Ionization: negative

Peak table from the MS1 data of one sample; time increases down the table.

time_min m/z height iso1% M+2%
11.45 297.160 1.1e1 - -
11.45 179.842 8.8e0 - -
11.46 118.907 1.0e1 - -
11.46 101.934 8.0e0 - -
11.47 201.811 1.3e1 - -
11.47 178.983 9.1e0 - -
11.49 199.803 4.8e1 - -
11.51 136.870 2.5e1 - -
11.51 151.877 1.2e1 - -
11.51 406.272 1.0e1 - -
11.52 277.139 8.1e0 - -
11.53 115.920 4.9e1 - -
11.53 141.868 1.5e1 - -
11.53 266.149 1.4e1 - -
11.53 129.867 8.1e0 - -
11.54 183.019 7.9e0 - -
11.55 164.835 2.3e1 - -
11.56 118.994 9.5e0 - -
11.56 206.971 7.8e0 - -
11.56 206.819 7.1e0 - -
11.56 122.896 7.1e0 - -
11.57 174.831 3.4e1 - -
11.58 102.948 1.4e1 - -
11.60 127.871 2.5e1 - -
11.61 199.808 4.5e1 - -
11.61 143.861 9.1e0 - -
11.61 112.986 9.1e0 - -
11.62 164.839 2.1e1 - -
11.64 316.722 1.1e1 - -
11.64 141.868 1.3e1 - -
11.65 174.833 3.4e1 - -
11.65 159.866 1.3e1 - -
11.66 100.930 2.5e1 - -
11.68 102.949 1.6e1 - -
11.69 195.814 5.7e1 - -
11.70 125.877 3.1e1 - -
11.70 138.872 2.6e1 - -
11.70 140.865 9.1e0 - -
11.71 318.742 1.0e1 - -
11.71 201.798 8.1e0 - -
